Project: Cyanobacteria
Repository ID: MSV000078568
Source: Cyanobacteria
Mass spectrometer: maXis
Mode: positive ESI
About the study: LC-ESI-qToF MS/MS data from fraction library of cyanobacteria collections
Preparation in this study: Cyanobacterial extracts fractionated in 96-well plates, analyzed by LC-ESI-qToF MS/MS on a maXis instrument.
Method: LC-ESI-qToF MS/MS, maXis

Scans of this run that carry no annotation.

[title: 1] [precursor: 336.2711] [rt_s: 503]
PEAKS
112.9897:0.58
119.8699:0.76
131.0016:0.68
140.1472:0.69
149.0129:0.65
187.1401:1.00
235.1340:0.82
253.7320:0.68
257.1101:0.68
259.1310:0.71
267.2450:0.65
292.7016:0.81
308.2356:0.61
314.1093:0.77
316.2046:0.58
317.1999:0.71
317.3065:0.55
333.4136:0.69
334.2100:0.71

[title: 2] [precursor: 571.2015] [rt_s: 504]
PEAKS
123.9685:0.03
232.1311:0.03
349.1275:0.03
363.1974:0.03
392.4115:0.03
403.1489:0.03
410.8904:0.03
420.6669:0.03
423.2180:0.03
432.9403:0.03
438.2157:0.03
487.7734:0.03
499.2553:0.07
500.2592:0.06
501.2718:0.05
503.2073:0.07
503.3068:0.03
528.3748:0.03
534.4771:0.03
535.2366:1.00
536.2380:0.32
537.2342:0.40
538.2359:0.12
551.0862:0.03
554.4382:0.03
564.3218:0.03
569.2238:0.04
569.3588:0.06

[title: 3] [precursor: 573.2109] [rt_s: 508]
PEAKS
164.1207:0.03
178.9976:0.03
252.2731:0.03
385.2848:0.03
428.8756:0.03
465.3370:0.03
467.0018:0.04
478.8438:0.03
499.2530:0.03
501.2799:0.26
502.2771:0.11
503.2667:0.05
504.2755:0.03
518.1456:0.03
535.2354:0.21
536.2403:0.10
537.2433:0.19
538.2411:0.08
538.4628:0.04
539.2458:0.11
540.3411:0.03
541.3466:0.03
546.0246:0.03
551.3627:0.03
556.4803:0.04
557.2764:0.03
569.8681:0.03
571.2138:1.00

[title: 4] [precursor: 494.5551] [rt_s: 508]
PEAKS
147.1194:0.71
155.1070:0.66
158.9579:0.60
163.0236:0.71
177.0272:0.65
227.1099:0.65
231.8828:0.60
232.1557:0.66
256.8459:0.68
265.9035:0.59
267.0016:0.65
288.9201:0.71
292.9270:0.78
301.2528:0.59
303.9637:0.84
312.0499:0.68
366.3568:0.63
379.1796:0.66
395.3746:0.66
430.2946:0.79
430.8192:0.62
442.2295:0.60
451.3206:0.66
453.3312:1.00
462.3382:0.63
475.4223:0.82
492.2946:0.60
492.5463:0.62

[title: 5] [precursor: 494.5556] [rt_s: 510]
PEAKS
63.0254:0.43
129.0884:0.35
194.0784:0.33
226.9537:1.00
246.0182:0.34
253.1208:0.46
259.1826:0.39
288.9217:0.89
318.2718:0.36
330.0935:0.32
358.9052:0.32
381.2849:0.32
386.8644:0.38
403.2410:0.41
424.8905:0.36
429.2339:0.33
430.2117:0.39
449.2507:0.33
451.3159:0.36
453.3119:0.39
458.7366:0.36
459.0953:0.33
465.3469:0.36
474.4372:0.36
477.3289:0.33
481.8182:0.39
491.3407:0.33
492.8551:0.39

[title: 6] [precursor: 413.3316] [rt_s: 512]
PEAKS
95.0829:0.33
105.0628:0.27
124.1215:0.30
131.0701:0.35
135.1107:0.27
145.1032:0.39
151.1068:0.30
164.1477:0.26
175.1176:0.43
189.1688:0.28
200.9367:0.27
214.1765:0.27
217.1991:0.26
255.1515:0.30
267.2063:0.26
283.2821:0.25
286.1804:0.26
293.2232:0.25
321.2043:0.30
330.1911:0.28
369.3148:0.26
373.1957:0.26
379.3381:0.29
381.1583:0.27
395.3245:1.00
396.3322:0.56
397.3396:0.33
411.3271:0.52

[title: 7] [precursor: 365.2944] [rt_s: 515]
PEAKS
107.8949:0.24
158.9633:0.36
164.0339:0.19
190.0019:0.19
193.0926:0.20
211.1424:0.20
223.1503:0.20
224.1500:0.20
226.9521:0.33
236.1390:0.19
249.1059:0.20
250.2601:0.20
255.1578:0.19
259.1313:0.23
266.1629:0.25
273.1604:0.20
275.1607:0.24
299.1283:0.22
309.2502:0.20
314.7133:0.21
315.6567:0.24
319.1103:0.22
328.1220:0.20
330.1296:0.20
346.7405:0.23
354.2262:0.22
363.2511:0.29
363.3118:1.00

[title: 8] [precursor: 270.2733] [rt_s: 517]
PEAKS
119.0824:0.87
137.1709:1.00
141.1198:0.80
158.9651:0.73
176.9660:0.76
179.8023:0.86
186.9252:0.69
188.9962:0.84
191.1365:0.75
206.9995:0.75
214.9141:0.80
216.0331:0.80
219.1451:0.95
234.9017:0.69
254.2110:0.71
264.8687:0.76

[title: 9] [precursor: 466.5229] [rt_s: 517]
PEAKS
105.0709:0.63
119.9135:0.93
133.0851:0.88
152.1514:0.61
173.1372:0.76
177.1037:0.61
187.1429:0.63
242.2829:0.78
249.1213:0.63
253.0794:0.66
293.1036:0.64
330.9760:0.63
335.7109:0.64
347.3149:0.63
381.3640:0.75
382.2351:0.68
388.4040:0.64
389.2019:1.00
396.9188:0.71
411.8995:0.70
423.3501:0.70
424.2257:0.68
425.1691:0.66
437.3411:0.78
443.1541:0.88
451.3028:0.61
464.2994:0.73
464.7885:0.70

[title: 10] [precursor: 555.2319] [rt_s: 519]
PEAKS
121.0976:0.08
132.0927:0.09
134.0097:0.07
137.1405:0.09
153.0684:0.11
167.0965:0.08
174.9962:0.09
175.1542:0.08
231.0858:0.08
262.1804:0.07
311.1251:0.10
434.1209:0.09
440.6518:0.08
441.2871:0.08
449.5241:0.09
486.1697:0.08
486.3629:0.08
507.2922:0.09
518.3254:0.11
519.2599:0.09
529.4774:0.10
531.3063:0.09
535.4662:0.07
535.8486:0.10
552.2870:0.09
552.3992:0.08
553.2584:0.21
555.2383:1.00

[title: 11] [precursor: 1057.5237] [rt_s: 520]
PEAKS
117.0431:0.03
241.1844:0.02
298.2302:0.02
347.2481:0.03
376.7759:0.03
379.2408:0.03
409.2620:0.02
411.1929:0.03
441.7307:0.03
461.0372:0.03
468.3740:0.03
474.3414:0.02
483.7726:0.03
495.7708:0.03
503.2913:0.37
504.2937:0.15
505.2882:0.03
538.1505:0.03
538.2612:0.02
539.2664:1.00
539.3372:0.04
540.2663:0.31
541.2646:0.29
542.2657:0.17
543.2641:0.03
625.2684:0.04
691.3792:0.03
837.4373:0.03

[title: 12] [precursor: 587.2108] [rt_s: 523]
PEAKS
132.0770:0.07
144.0145:0.14
162.0948:0.09
191.1120:0.08
236.2309:0.09
249.1814:0.08
289.0768:0.11
304.1560:0.08
308.2677:0.07
333.2580:0.07
337.2010:0.08
358.3212:0.08
400.1537:0.08
428.3727:0.08
512.4392:0.08
513.2755:0.07
514.2881:0.08
522.2205:0.11
549.2531:0.64
550.2518:0.27
551.2524:0.20
553.4301:0.08
554.2217:0.09
568.4529:0.08
571.2847:0.11
584.2773:0.08
585.2255:1.00
585.4317:0.12

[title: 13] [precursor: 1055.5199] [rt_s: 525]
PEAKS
503.2924:0.02
539.2668:1.00
540.2690:0.37
540.3785:0.02
541.2650:0.33
542.2676:0.10
543.2635:0.03
544.2782:0.02

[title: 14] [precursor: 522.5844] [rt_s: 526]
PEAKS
155.0274:0.25
155.0844:0.28
158.1030:0.35
187.0536:1.00
189.0564:0.26
190.0511:0.26
270.3056:0.25
271.3242:0.25
273.2093:0.30
292.1706:0.25
370.2367:0.29
420.7563:0.27
431.9922:0.26
463.7462:0.26
472.4228:0.31
472.8252:0.30
473.2408:0.26
474.8051:0.41
479.3785:0.33
485.7399:0.31
486.4288:0.25
487.2616:0.26
488.4590:0.25
489.2461:0.28
498.4908:0.33
502.4263:0.26
507.9740:0.32
519.2844:0.81

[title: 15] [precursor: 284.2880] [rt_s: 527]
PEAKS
96.0185:0.64
119.0976:1.00
125.1346:0.68
127.0073:0.88
139.1078:0.82
144.1480:0.88
149.1349:0.71
156.8941:0.96
158.1531:0.71
158.8974:0.73
170.8454:0.71
170.9079:0.71
176.1461:0.80
179.9972:0.79
187.0803:0.73
200.1952:0.84
206.0470:0.64
207.1656:0.79
209.1872:0.79
214.1445:0.71
219.1746:0.71
219.2070:0.71
249.0460:0.68
254.1444:0.80
270.8656:0.73
274.7018:0.73
282.0772:0.80
282.2818:0.73

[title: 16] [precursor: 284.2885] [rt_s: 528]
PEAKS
71.9260:0.70
102.0960:0.95
130.8970:0.66
135.1170:0.86
135.9476:0.70
145.1440:0.70
159.1243:0.87
163.8300:0.63
167.9959:0.73
178.0454:0.70
200.2046:0.89
204.7977:0.64
209.0004:0.63
222.8972:0.87
237.0421:0.73
247.1151:0.69
250.1688:0.70
253.1715:0.83
259.0897:0.63
265.2564:1.00
270.1817:0.66
275.1740:0.69
280.6886:0.95
282.2212:0.66

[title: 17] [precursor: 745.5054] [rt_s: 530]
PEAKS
154.0800:0.39
226.9534:0.33
259.1891:0.30
262.8258:0.33
277.1817:0.29
292.8962:0.29
316.1021:0.29
345.1266:0.28
349.2617:0.29
359.2070:0.29
374.3194:0.35
397.3253:0.51
413.2746:0.28
414.2624:0.31
417.4404:0.29
457.3358:0.33
466.5414:0.27
485.2802:0.35
493.3060:0.27
540.2678:0.29
577.2990:0.27
582.2447:0.31
624.4606:0.28
639.7097:0.27
712.6099:0.34
735.9631:0.28
737.7947:0.29
743.5044:1.00

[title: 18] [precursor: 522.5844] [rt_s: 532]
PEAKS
152.0754:0.42
152.9135:0.37
154.1070:0.44
180.1362:0.50
195.1696:0.39
234.9720:0.43
254.2493:0.57
256.1634:0.49
263.1161:0.51
264.2731:0.52
267.0891:0.42
270.3148:0.62
271.3048:0.47
274.8965:0.49
290.1739:0.42
324.7022:0.51
337.9868:0.39
408.3394:0.58
409.3597:0.41
437.3788:0.45
473.8433:0.48
481.2629:0.46
488.4330:0.47
501.0675:0.59
504.4377:1.00
507.3377:0.40
520.3808:0.44
520.5773:0.58

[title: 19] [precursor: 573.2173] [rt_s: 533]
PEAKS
501.2718:0.06
537.2526:1.00
538.2543:0.32
539.2497:0.37
540.2538:0.07

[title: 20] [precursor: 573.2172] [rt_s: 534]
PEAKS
501.2715:0.10
502.2692:0.03
537.2513:1.00
538.2528:0.27
539.2492:0.34
540.2511:0.07
541.2469:0.03
554.2407:0.03
570.3926:0.02
570.4556:0.04

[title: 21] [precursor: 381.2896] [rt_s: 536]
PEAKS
133.0966:0.36
165.0882:0.38
177.1593:0.33
226.9505:0.29
237.1828:0.43
242.9308:0.33
245.1590:0.37
249.2501:0.36
267.1344:0.37
271.1997:0.35
274.2335:0.29
294.2701:0.43
295.1755:0.32
317.7674:0.38
321.2574:0.30
323.7129:0.33
328.3885:0.36
329.6954:0.30
331.2202:0.34
336.1924:0.30
363.3011:0.46
363.7664:0.42
378.2645:0.32
378.2916:1.00
378.7833:0.36
379.1477:0.57
379.2911:0.65
379.7797:0.30

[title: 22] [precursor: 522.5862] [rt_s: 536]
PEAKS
149.1296:0.37
165.0166:0.50
209.0490:0.37
214.0687:0.40
224.2391:0.42
226.9595:0.37
236.2363:1.00
268.2579:0.43
269.3053:0.44
341.2363:0.42
368.8708:0.41
377.3903:0.53
381.3024:0.42
448.9253:0.37
461.7297:0.39
469.2099:0.40
480.3901:0.39
486.4289:0.40
487.4369:0.39
489.2336:0.44
498.1755:0.37
498.5106:0.64
502.4204:0.86
504.4388:0.95
509.2668:0.41
517.4742:0.52
520.3042:0.41
520.7846:0.48

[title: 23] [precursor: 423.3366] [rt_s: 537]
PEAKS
155.0821:0.10
161.0246:0.10
170.9653:0.09
222.9507:0.10
224.2364:0.10
251.1362:0.10
267.2063:0.08
273.0815:0.10
288.9232:0.24
292.2425:0.09
316.0812:0.08
321.2507:0.10
323.7778:0.09
323.8387:0.08
331.7191:0.08
349.3472:0.11
352.1652:0.11
353.2941:0.09
370.7889:0.09
382.0293:0.09
393.7021:0.10
404.3409:0.10
406.3244:0.09
409.3330:0.05
417.9402:0.07
420.3080:0.08
421.3247:0.09
423.3403:1.00

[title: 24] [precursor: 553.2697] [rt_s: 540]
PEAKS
94.0705:0.14
123.1168:0.14
145.0121:0.11
163.0743:0.11
187.0501:0.23
195.0168:0.12
209.1731:0.14
221.1061:0.12
269.2617:0.13
273.1867:0.14
298.2306:0.11
312.2607:0.11
358.2006:0.13
441.4678:0.11
444.0014:0.12
464.9650:0.11
483.2544:0.11
485.3460:0.12
490.2782:0.13
490.4104:0.11
510.0011:0.15
515.2593:0.11
517.1986:0.11
517.3070:1.00
518.3135:0.24
519.2200:0.18
536.3704:0.11
551.3899:0.13

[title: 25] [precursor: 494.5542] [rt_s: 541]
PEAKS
158.9678:0.26
216.1474:0.30
225.0717:0.24
226.9471:0.66
242.2854:0.37
243.2911:0.24
288.9199:1.00
318.8046:0.31
329.7211:0.26
339.7493:0.25
349.9650:0.25
353.2305:0.26
362.9208:0.40
381.2932:0.27
396.1900:0.24
398.6977:0.24
447.9270:0.29
449.2699:0.25
451.2440:0.28
451.8108:0.25
452.3016:0.25
453.3427:0.34
456.4849:0.32
459.8376:0.27
476.4683:0.25
477.3767:0.26
488.4509:0.29
492.5466:0.58

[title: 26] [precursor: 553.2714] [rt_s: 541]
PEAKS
109.0994:0.14
144.0107:0.14
146.0109:0.19
187.0517:0.28
227.1367:0.14
247.1371:0.17
250.2483:0.16
297.2243:0.17
330.2490:0.15
357.3422:0.15
362.8753:0.14
379.3226:0.16
422.3670:0.17
489.2794:0.28
516.4567:0.15
517.3090:1.00
517.5382:0.16
518.3080:0.56
519.2999:0.25
520.3146:0.19
526.8619:0.16
533.5208:0.15
536.3979:0.17
537.9987:0.15
538.5204:0.16
540.8461:0.17
550.4168:0.15
551.2438:0.38

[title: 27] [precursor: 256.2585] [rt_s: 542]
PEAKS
100.9883:0.79
118.0963:0.93
127.9872:0.77
128.9595:0.80
131.0405:0.77
167.8824:0.79
170.9965:0.89
176.0724:0.86
191.0927:0.95
203.0243:0.70
203.1831:0.89
215.8900:1.00
225.1374:0.70
232.0493:0.62
238.2529:0.84
247.1245:0.84

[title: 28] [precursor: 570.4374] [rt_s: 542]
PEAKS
163.1429:0.13
175.1124:0.15
183.0732:0.17
218.2035:0.15
226.9546:0.16
255.2501:0.14
262.2453:0.21
264.2704:0.13
306.0456:0.15
345.1820:0.14
348.6742:0.17
353.0547:0.14
362.9246:0.13
368.1797:0.14
390.3485:0.13
391.1826:0.16
392.8574:0.18
459.3086:0.13
472.3327:0.14
505.2242:0.14
515.4427:0.13
532.2711:0.14
537.2521:1.00
538.2426:0.30
562.9472:0.14
567.3851:0.16
568.8893:0.14
570.4423:0.21

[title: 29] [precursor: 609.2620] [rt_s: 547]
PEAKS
123.1146:0.31
129.0522:0.37
134.0559:0.32
164.1154:0.43
224.2304:0.32
236.1236:0.31
242.9403:0.39
261.1858:0.35
264.2747:0.36
278.2795:0.32
298.2717:0.32
306.0733:0.35
379.1267:0.37
426.3069:0.31
452.3565:0.32
472.8993:0.35
477.3635:0.31
511.3873:0.32
512.3801:0.40
525.4090:0.37
527.3344:0.33
529.3480:1.00
540.9108:0.35
590.4820:0.36
594.4515:0.37
602.3064:0.36
604.3842:0.32
607.2601:0.39

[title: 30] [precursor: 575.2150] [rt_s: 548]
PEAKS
161.0978:0.09
164.0746:0.09
212.0904:0.10
243.0861:0.09
250.2474:0.08
262.2656:0.11
280.2285:0.10
291.1444:0.08
291.1920:0.09
305.1582:0.09
316.1908:0.11
332.9163:0.10
336.6526:0.09
362.9358:0.11
416.3673:0.09
469.7623:0.08
491.3979:0.10
526.4525:0.08
527.1953:0.09
537.2549:0.62
538.2607:0.22
539.2401:0.18
540.2584:0.10
572.2693:0.08
572.4600:0.41
573.2265:1.00
573.3936:0.26
573.4507:0.09

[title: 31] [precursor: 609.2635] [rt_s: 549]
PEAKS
129.0703:0.42
129.9900:0.45
194.0784:0.44
252.0137:0.39
290.9102:0.45
308.1592:0.47
362.9435:0.38
373.2227:0.39
444.3201:0.41
461.8115:0.39
471.2821:0.52
511.3356:0.46
511.3851:0.38
518.7297:0.39
525.4101:0.39
528.3339:0.59
530.3479:0.70
552.3580:0.39
553.9730:0.42
566.4091:0.73
574.5190:0.50
591.5068:0.38
594.4440:1.00
594.4883:0.47
606.4039:0.59
606.4680:0.64
607.2489:0.65
607.3286:0.41

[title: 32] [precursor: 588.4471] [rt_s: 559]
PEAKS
137.1361:0.04
138.0490:0.04
206.1150:0.05
220.9316:0.04
232.1314:0.06
249.1389:0.06
252.9184:0.05
319.1743:0.08
347.2153:0.04
377.2849:0.05
418.2923:0.06
423.9148:0.05
429.3578:0.04
444.3371:0.04
468.3446:0.05
485.3461:0.05
486.3551:1.00
487.3580:0.17
488.3577:0.07
489.3599:0.05
498.3940:0.04
551.2708:0.08
552.2679:0.05
553.2673:0.06
556.3275:0.05
570.4579:0.08
571.4431:0.06
586.4512:0.09

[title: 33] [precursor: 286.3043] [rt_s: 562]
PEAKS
113.1380:0.49
162.0262:0.50
170.8689:0.44
172.9933:0.43
184.8846:0.53
188.1082:0.52
197.1627:0.38
216.7974:0.64
218.9148:0.43
220.9345:1.00
228.1937:0.37
237.1616:0.53
243.8974:0.53
263.1807:0.63
269.2925:0.43
270.2045:0.37
284.2983:0.79

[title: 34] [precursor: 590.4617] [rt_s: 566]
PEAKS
184.8925:0.19
193.1451:0.21
203.1039:0.24
227.1787:0.18
231.1225:0.18
250.1363:0.32
252.0801:0.19
263.1000:0.18
264.2713:0.25
282.2860:0.20
288.2515:0.22
306.2162:0.18
376.2736:0.28
390.3288:0.20
432.3646:0.26
445.3989:0.21
448.3438:0.31
476.3839:0.22
486.3562:0.72
488.3656:1.00
489.3686:0.34
520.3629:0.31
541.4943:0.20
555.4543:0.23
571.4540:0.20
587.4207:0.30
588.4544:0.94
588.5528:0.22

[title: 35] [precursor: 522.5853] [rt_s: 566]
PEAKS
137.0545:0.59
151.1735:0.46
177.1197:0.84
184.8927:0.56
194.1228:0.52
212.1339:0.53
236.2460:0.46
268.2549:0.63
288.9243:0.46
310.3040:0.59
310.9080:0.65
311.2625:0.57
323.1620:0.68
329.2406:0.48
351.2805:0.51
388.8497:0.47
392.4511:0.47
413.2178:0.65
413.7358:0.63
441.2502:0.53
444.6851:0.46
477.2592:0.82
479.3007:0.51
481.3246:0.46
495.3857:0.51
513.0067:0.46
520.5743:1.00
520.6126:0.51

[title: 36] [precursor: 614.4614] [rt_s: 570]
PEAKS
195.0806:0.34
213.1119:0.21
248.1560:0.22
250.1404:0.22
307.1921:0.23
318.2032:0.21
332.3101:0.21
374.2715:0.45
444.3224:0.31
445.3611:0.37
462.3524:0.24
474.3546:0.22
484.3326:0.33
484.3739:0.44
485.3810:1.00
486.3861:0.50
488.3452:0.25
488.4116:0.34
491.4111:0.24
492.8859:0.24
500.3564:0.27
524.3734:0.21
525.3871:0.24
526.3794:0.35
576.8895:0.28
596.4674:0.67
597.4568:0.54
612.4554:0.37

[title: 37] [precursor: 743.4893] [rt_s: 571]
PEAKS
169.0526:0.65
187.0968:0.57
235.1734:0.80
249.0995:0.66
265.2123:0.57
278.1898:0.63
279.1334:0.65
304.0814:0.78
321.1650:0.66
331.8821:0.62
360.2525:0.66
395.3346:0.63
453.1230:1.00
461.1871:0.65
494.5564:0.77
496.7332:0.82
505.2732:0.82
543.0004:0.63
611.4113:0.58
653.1698:0.63
654.5592:0.68
674.3053:0.71
674.5586:0.58
700.4839:0.60
710.7617:0.62
713.3429:0.58
727.5906:0.62
741.4935:0.65

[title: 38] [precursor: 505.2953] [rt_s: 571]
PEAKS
184.8846:0.69
194.1283:0.71
241.0424:1.00
248.9331:0.79
256.3004:0.83
305.8992:0.74
308.9597:0.78
365.9717:0.76
388.8494:0.50
406.7295:0.95
460.8153:0.67
468.3570:0.62
473.2889:0.62
474.2940:0.67
475.2871:0.60
485.2318:0.66
487.3956:0.95
491.4156:0.71
502.3810:0.62
502.5166:0.78

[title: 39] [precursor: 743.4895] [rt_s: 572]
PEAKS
137.0545:0.75
149.1323:0.66
160.9766:0.60
207.1429:0.60
226.9486:0.53
256.0934:0.53
264.1633:0.65
320.8549:0.54
321.1594:0.52
325.1545:0.54
332.8221:1.00
337.0912:0.53
355.1521:0.57
406.0998:0.70
419.3212:0.56
437.8495:0.56
472.9039:0.58
473.3411:0.57
490.3266:0.56
501.2372:0.71
605.3669:0.95
660.3978:0.56
664.3267:0.61
677.9232:0.57
702.7935:0.53
709.0068:0.58
709.4680:0.73
741.4847:0.57

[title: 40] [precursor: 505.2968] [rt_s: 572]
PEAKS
135.0557:0.05
143.1487:0.05
162.1074:0.08
226.9418:0.05
231.0983:0.05
236.0840:0.08
238.2541:0.04
254.2526:0.05
255.1706:0.05
262.9194:0.05
331.2553:0.05
336.1564:0.05
341.1632:0.05
343.1439:0.07
343.2140:0.05
351.0755:0.05
359.2145:0.06
411.4275:0.05
418.4739:0.04
430.9180:0.04
451.8235:0.04
473.2955:0.06
475.2700:0.05
485.2013:0.05
502.3652:0.06
503.3076:0.04
503.4068:0.04
505.3036:1.00

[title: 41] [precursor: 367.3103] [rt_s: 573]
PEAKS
130.1601:0.59
155.0001:0.75
160.1265:0.98
252.8736:0.65
267.9319:0.87
269.1909:0.68
301.1796:0.68
307.1569:0.78
322.8826:0.63
323.7236:0.73
324.7450:0.76
341.9278:0.59
344.7343:1.00
365.1217:0.40
365.2140:0.59

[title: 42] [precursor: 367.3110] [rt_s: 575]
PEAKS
123.1188:0.72
125.0944:0.62
253.8777:0.74
275.2031:0.85
278.2923:0.85
282.2808:0.82
303.6992:0.62
326.3392:0.59
327.2243:0.70
330.6608:0.59
332.3023:0.72
343.1063:0.59
348.3205:0.64
365.1360:1.00
365.2480:0.69

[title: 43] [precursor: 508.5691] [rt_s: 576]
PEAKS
132.9911:0.54
155.0027:0.46
165.0908:0.48
177.1620:0.54
180.1415:0.51
226.9503:0.95
256.3061:0.66
271.3114:0.53
284.2945:0.54
286.2207:0.62
295.1347:0.51
306.8966:1.00
332.1758:0.58
371.1758:0.51
392.1789:0.63
413.0962:0.66
438.7325:0.52
455.2225:0.57
466.4593:0.46
471.8005:0.47
478.3684:0.47
503.3422:0.61
505.3029:0.44
505.9802:0.49
506.3054:0.92
506.3608:0.48
506.5706:0.99

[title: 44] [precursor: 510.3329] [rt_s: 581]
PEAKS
141.1697:0.06
144.0838:0.07
158.9604:0.05
262.1360:0.07
270.3096:0.06
273.3285:0.05
284.3286:0.06
325.2768:0.06
361.2397:0.08
373.2923:0.07
373.7116:0.08
391.8131:0.06
395.7112:0.05
410.0202:0.05
424.3168:0.05
467.3568:0.05
468.3319:0.06
484.4217:0.05
507.3878:0.05
508.3806:0.09
508.5806:1.00
508.6623:0.07

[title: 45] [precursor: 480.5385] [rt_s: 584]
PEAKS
100.0404:0.68
158.9903:0.60
173.0352:0.86
200.1644:0.81
240.2026:1.00
242.2800:0.63
250.2443:0.71
256.3021:0.62
264.0209:0.62
272.2400:1.00
278.2778:0.49
278.7777:0.79
279.2910:0.78
302.9475:0.59
332.0925:0.63
347.7827:0.57
352.4191:0.57
398.9082:0.65
412.7081:0.63
413.2622:0.60
455.3246:0.57
456.1829:0.76
460.4267:0.68
477.3113:0.68
477.3548:0.71
477.3983:0.56
478.3177:0.79
478.4251:0.78

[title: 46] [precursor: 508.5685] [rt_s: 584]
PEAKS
188.0972:0.70
203.1405:0.53
226.9477:0.61
268.2940:0.70
270.3092:0.68
282.3114:0.67
301.2110:0.53
302.2136:0.65
317.1577:0.74
333.1560:0.61
369.8581:0.68
398.2327:0.64
409.4677:0.62
428.2805:1.00
437.4038:0.61
438.4534:0.55
449.8118:0.71
457.4378:0.80
465.4069:0.64
487.6945:0.64
490.4278:0.62
490.5380:0.59
492.5678:0.70
505.2968:0.39
506.3290:0.65
506.4664:0.55
506.5810:0.70

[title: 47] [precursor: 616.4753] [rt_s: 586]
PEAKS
107.0345:0.45
126.0424:0.31
166.0846:0.34
226.9431:0.66
262.1452:0.65
262.2527:0.39
305.1755:0.42
306.1812:0.36
306.2055:0.32
308.2137:0.32
315.1864:0.32
374.2661:0.73
375.2659:0.61
416.3210:0.58
419.1864:0.33
445.3499:0.39
459.3466:0.31
473.3711:0.59
480.3424:0.33
486.3677:0.60
489.3561:0.31
502.3823:0.52
526.3818:0.48
596.4697:0.39
598.4819:0.57
608.5748:0.34
613.4550:0.42
614.4755:1.00

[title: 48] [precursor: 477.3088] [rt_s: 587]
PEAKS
116.0719:0.69
199.1182:0.59
228.2693:0.42
262.2516:1.00
306.3519:0.47
319.8643:0.49
358.3095:0.54
362.7575:0.51
365.1877:0.47
431.8312:0.55
446.2686:0.73
453.2458:0.59
459.3765:0.55
462.3825:0.53
463.3878:0.53
465.9221:0.49
474.3359:0.45
474.3849:0.53
475.3212:0.84

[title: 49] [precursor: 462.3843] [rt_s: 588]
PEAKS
119.0846:0.31
178.9946:0.24
188.8896:0.24
197.0816:0.44
201.1257:0.24
217.0435:0.24
262.2582:0.69
280.2717:0.29
281.2755:0.31
290.1636:0.36
298.1684:0.28
402.3335:0.29
414.7685:0.24
432.3793:0.35
460.2983:0.36
460.3794:0.33
462.3873:1.00

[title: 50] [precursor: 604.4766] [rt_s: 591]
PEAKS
120.0903:0.50
226.9511:0.39
234.1492:0.38
262.8710:0.38
278.2832:0.34
336.8428:0.36
362.9306:0.59
390.2920:0.50
404.3170:0.56
404.9283:0.34
429.3659:0.34
430.9221:0.50
438.3120:0.42
443.3014:0.37
474.3550:0.56
502.3959:0.48
503.3874:0.40
530.4200:0.75
531.4125:0.37
532.4044:0.36
542.4954:0.37
544.4441:0.44
547.4297:0.41
588.4942:0.56
589.4685:0.40
601.5123:0.81
602.3668:0.39
602.4713:1.00

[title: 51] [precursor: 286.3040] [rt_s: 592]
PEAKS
84.0922:0.52
113.0557:0.39
141.0493:0.51
149.9382:0.40
153.0050:0.50
165.0578:0.28
194.8699:0.41
204.8609:0.44
219.2047:0.40
220.9308:0.64
225.0423:0.41
228.1221:0.50
228.8923:0.43
246.8842:0.46
254.9899:0.49
261.0257:0.53
261.9018:0.66
268.2997:0.54
281.2163:0.52
284.2975:1.00
